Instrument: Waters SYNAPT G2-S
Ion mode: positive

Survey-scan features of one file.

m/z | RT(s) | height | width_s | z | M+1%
858.593 | 731 | 1.6e3 | 12 | - | -
250.177 | 731 | 1.3e3 | 8 | - | -
1139.523 | 732 | 4.8e3 | 4 | - | -
735.557 | 732 | 3.5e3 | 30 | - | -
437.261 | 732 | 3.2e3 | 34 | - | -
337.208 | 732 | 3.1e3 | 62 | - | -
771.511 | 732 | 2.8e3 | 6 | - | -
756.530 | 732 | 2.5e3 | 6 | - | -
689.531 | 732 | 2.1e3 | 7 | - | -
481.279 | 732 | 1.8e3 | 11 | - | -
706.542 | 732 | 1.5e3 | 6 | - | -
425.256 | 732 | 1.5e3 | 9 | - | -
612.514 | 732 | 1.4e3 | 8 | - | -
469.328 | 732 | 1.2e3 | 7 | - | -
700.486 | 733 | 3.0e3 | 43 | - | -
658.472 | 733 | 2.6e3 | 4 | - | -
942.634 | 733 | 2.5e3 | 5 | - | -
702.497 | 733 | 2.5e3 | 4 | - | -
550.428 | 733 | 2.5e3 | 38 | - | -
708.445 | 733 | 2.2e3 | 20 | - | -
409.242 | 733 | 1.9e3 | 14 | - | -
319.224 | 733 | 1.7e3 | 11 | - | -
583.395 | 733 | 1.5e3 | 6 | - | -
767.330 | 733 | 1.3e3 | 9 | - | -
279.232 | 733 | 1.3e3 | 14 | - | -
718.547 | 733 | 1.2e3 | 11 | - | -
793.503 | 734 | 4.2e3 | 17 | - | -
567.301 | 734 | 1.5e3 | 8 | - | -
511.334 | 735 | 5.8e3 | 5 | 1 | 30
770.518 | 735 | 5.7e3 | 10 | - | -
589.358 | 735 | 2.6e3 | 7 | - | -
903.565 | 735 | 2.0e3 | 4 | - | -
583.386 | 735 | 1.6e3 | 23 | - | -
521.309 | 735 | 1.5e3 | 12 | - | -
163.148 | 735 | 1.0e3 | 5 | - | -
464.311 | 736 | 6.7e3 | 7 | 1 | 38
458.470 | 736 | 6.0e3 | 4 | - | -
675.162 | 736 | 4.7e3 | 6 | - | -
700.194 | 736 | 4.4e3 | 5 | - | -
581.108 | 736 | 4.1e3 | 4 | - | -
316.013 | 736 | 3.6e3 | 5 | - | -
614.442 | 736 | 2.9e3 | 4 | - | -
706.177 | 736 | 1.9e3 | 5 | - | -
575.508 | 736 | 1.9e3 | 9 | - | -
816.493 | 736 | 1.2e3 | 7 | - | -
161.096 | 736 | 1.0e3 | 6 | - | -
831.482 | 737 | 4.9e3 | 7 | 1 | 59
859.530 | 737 | 3.9e3 | 5 | 1 | 53
570.419 | 737 | 3.3e3 | 4 | - | -
677.180 | 737 | 2.7e3 | 8 | - | -
875.518 | 737 | 2.3e3 | 6 | - | -
114.066 | 737 | 2.3e3 | 43 | - | -
630.477 | 737 | 1.8e3 | 5 | - | -
341.192 | 737 | 1.6e3 | 6 | - | -
833.513 | 737 | 1.1e3 | 7 | - | -
400.413 | 738 | 5.8e3 | 4 | - | -
749.502 | 738 | 4.8e3 | 7 | - | -
991.957 | 738 | 3.2e3 | 5 | - | -
508.374 | 738 | 2.8e3 | 7 | - | -
575.340 | 738 | 2.1e3 | 94 | - | -
989.483 | 738 | 2.1e3 | 5 | - | -
619.381 | 738 | 1.7e3 | 16 | - | -
597.218 | 738 | 1.6e3 | 5 | - | -
361.365 | 738 | 1.1e3 | 13 | - | -
324.325 | 739 | 4.4e3 | 3 | - | -
579.314 | 739 | 1.7e3 | 6 | - | -
798.520 | 739 | 1.7e3 | 13 | - | -
716.446 | 739 | 1.1e3 | 4 | - | -
563.298 | 739 | 1.1e3 | 7 | - | -
705.475 | 740 | 6.1e3 | 6 | - | -
450.263 | 740 | 3.7e3 | 10 | - | -
227.200 | 740 | 3.4e3 | 8 | - | -
999.950 | 740 | 2.3e3 | 4 | - | -
361.119 | 740 | 2.2e3 | 4 | - | -
313.217 | 740 | 2.2e3 | 9 | - | -
400.377 | 740 | 2.0e3 | 75 | - | -
579.331 | 740 | 1.6e3 | 6 | - | -
583.394 | 740 | 1.4e3 | 10 | - | -
601.514 | 740 | 1.2e3 | 4 | - | -
235.168 | 740 | 1.0e3 | 6 | - | -
465.235 | 741 | 2.0e3 | 9 | - | -
757.539 | 741 | 1.7e3 | 16 | - | -
728.517 | 741 | 1.6e3 | 22 | - | -
661.411 | 741 | 1.3e3 | 10 | - | -
133.101 | 741 | 1.2e3 | 25 | - | -
478.327 | 741 | 1.2e3 | 13 | - | -
245.138 | 741 | 1.1e3 | 16 | - | -
307.261 | 741 | 9.4e2 | 6 | - | -
228.232 | 742 | 4.8e3 | 8 | - | -
550.629 | 742 | 2.7e3 | 8 | - | -
321.239 | 742 | 2.6e3 | 17 | - | -
403.224 | 742 | 2.2e3 | 15 | - | -
145.101 | 742 | 1.8e3 | 14 | - | -
369.124 | 742 | 1.7e3 | 6 | - | -
498.398 | 742 | 1.7e3 | 4 | - | -
428.371 | 742 | 1.6e3 | 5 | - | -
426.265 | 742 | 1.1e3 | 9 | - | -
421.230 | 742 | 1.1e3 | 8 | - | -
858.593 | 743 | 2.3e3 | 12 | - | -
491.289 | 743 | 2.0e3 | 8 | - | -
